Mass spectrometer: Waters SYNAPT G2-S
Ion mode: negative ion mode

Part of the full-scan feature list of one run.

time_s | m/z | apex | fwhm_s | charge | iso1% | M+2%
663 | 621.366 | 5.8e2 | 7 | - | - | -
664 | 485.326 | 2.4e3 | 5 | - | - | -
665 | 1003.669 | 2.5e3 | 5 | 1 | 54 | 17
665 | 798.482 | 1.9e3 | 14 | - | - | -
665 | 1083.530 | 1.1e3 | 5 | - | - | -
665 | 786.528 | 9.8e2 | 4 | 1 | 38 | -
665 | 680.158 | 9.7e2 | 5 | - | - | -
665 | 998.466 | 7.1e2 | 15 | - | - | -
665 | 658.371 | 5.6e2 | 8 | - | - | -
665 | 1102.611 | 5.1e2 | 5 | - | - | -
665 | 581.308 | 4.4e2 | 8 | - | - | -
666 | 562.222 | 2.6e3 | 4 | 1 | 50 | -
666 | 1179.866 | 1.3e3 | 4 | 1 | 70 | -
666 | 808.511 | 1.3e3 | 6 | - | - | -
666 | 544.213 | 1.1e3 | 4 | - | - | -
666 | 503.186 | 8.1e2 | 4 | - | - | -
666 | 520.188 | 7.8e2 | 4 | - | - | -
666 | 196.038 | 6.7e2 | 4 | - | - | -
666 | 800.481 | 6.5e2 | 15 | - | - | -
666 | 419.256 | 6.1e2 | 5 | - | - | -
666 | 481.227 | 6.0e2 | 4 | - | - | -
666 | 406.142 | 4.1e2 | 5 | - | - | -
667 | 134.895 | 2.4e3 | 14 | 1 | 14 | 41
667 | 780.512 | 2.0e3 | 5 | 1 | 36 | -
667 | 487.261 | 9.3e2 | 11 | - | - | -
667 | 1051.591 | 7.2e2 | 4 | - | - | -
668 | 620.225 | 3.0e3 | 7 | 1 | 39 | -
668 | 580.325 | 2.9e3 | 4 | 1 | 48 | -
668 | 289.217 | 1.3e3 | 7 | - | - | -
668 | 418.308 | 1.2e3 | 6 | - | - | -
668 | 538.267 | 1.1e3 | 4 | - | - | -
668 | 239.201 | 8.6e2 | 4 | - | - | -
668 | 815.525 | 4.2e2 | 22 | - | - | -
669 | 297.244 | 3.0e3 | 5 | - | - | -
669 | 443.300 | 2.7e3 | 7 | - | - | -
669 | 799.484 | 1.1e3 | 13 | - | - | -
669 | 694.263 | 1.1e3 | 5 | - | - | -
669 | 970.539 | 7.5e2 | 11 | - | - | -
669 | 726.384 | 7.1e2 | 7 | - | - | -
669 | 698.356 | 5.3e2 | 23 | - | - | -
669 | 772.509 | 4.7e2 | 5 | - | - | -
669 | 700.559 | 4.3e2 | 10 | - | - | -
670 | 734.532 | 3.2e3 | 7 | 1 | 43 | 40
670 | 216.853 | 1.7e3 | 6 | - | - | -
670 | 884.414 | 1.3e3 | 30 | 1 | 61 | -
670 | 761.550 | 1.2e3 | 9 | - | - | -
670 | 194.906 | 1.1e3 | 5 | - | - | -
670 | 650.366 | 1.0e3 | 10 | - | - | -
670 | 533.290 | 8.5e2 | 5 | - | - | -
670 | 628.356 | 8.4e2 | 16 | - | - | -
670 | 616.320 | 8.0e2 | 5 | - | - | -
670 | 353.215 | 7.4e2 | 39 | - | - | -
670 | 431.234 | 5.3e2 | 23 | - | - | -
670 | 817.498 | 5.1e2 | 15 | - | - | -
670 | 477.300 | 5.0e2 | 9 | - | - | -
672 | 602.326 | 1.4e3 | 6 | - | - | -
672 | 299.259 | 9.3e2 | 6 | - | - | -
672 | 411.220 | 9.3e2 | 5 | - | - | -
672 | 676.416 | 7.9e2 | 7 | - | - | -
672 | 483.300 | 7.6e2 | 20 | - | - | -
672 | 437.234 | 5.6e2 | 6 | - | - | -
672 | 858.472 | 4.5e2 | 29 | - | - | -
672 | 678.395 | 4.0e2 | 7 | - | - | -
673 | 698.555 | 3.9e3 | 11 | 1 | 50 | -
673 | 828.576 | 2.8e3 | 8 | 1 | 41 | -
673 | 277.122 | 1.6e3 | 6 | - | - | -
673 | 636.347 | 1.5e3 | 5 | 1 | 53 | -
673 | 379.282 | 1.2e3 | 4 | - | - | -
673 | 566.344 | 8.5e2 | 5 | - | - | -
673 | 646.369 | 8.3e2 | 5 | 1 | 55 | -
673 | 754.464 | 6.4e2 | 13 | - | - | -
673 | 806.517 | 4.5e2 | 33 | - | - | -
674 | 1091.719 | 4.1e3 | 4 | 1 | 48 | 19
674 | 558.331 | 4.1e3 | 11 | 1 | 30 | 38
674 | 606.249 | 3.5e3 | 4 | - | - | -
674 | 585.350 | 2.1e3 | 9 | - | - | -
674 | 988.663 | 1.3e3 | 12 | 1 | 72 | -
674 | 620.356 | 1.3e3 | 14 | - | - | -
674 | 309.279 | 1.2e3 | 5 | - | - | -
674 | 509.287 | 1.0e3 | 11 | 1 | 41 | -
674 | 779.504 | 7.6e2 | 13 | - | - | -
674 | 457.288 | 7.0e2 | 16 | - | - | -
674 | 788.505 | 5.6e2 | 15 | - | - | -
674 | 482.298 | 5.5e2 | 23 | - | - | -
674 | 822.525 | 5.3e2 | 18 | - | - | -
674 | 820.502 | 5.3e2 | 7 | - | - | -
674 | 676.384 | 4.5e2 | 11 | - | - | -
674 | 800.542 | 4.2e2 | 18 | - | - | -
675 | 892.529 | 6.9e2 | 9 | - | - | -
675 | 645.332 | 6.9e2 | 12 | 1 | 67 | -
675 | 1031.699 | 6.7e2 | 5 | - | - | -
675 | 702.396 | 6.6e2 | 14 | 1 | 56 | -
675 | 844.496 | 5.7e2 | 8 | 1 | 66 | -
675 | 838.520 | 4.8e2 | 8 | - | - | -
676 | 634.370 | 3.8e3 | 5 | 1 | 45 | -
676 | 655.420 | 3.1e3 | 3 | - | - | -
676 | 177.165 | 2.9e3 | 4 | - | - | -
676 | 738.394 | 2.6e3 | 4 | - | - | -
676 | 1026.794 | 1.9e3 | 3 | - | - | -
676 | 740.398 | 1.9e3 | 4 | - | - | -
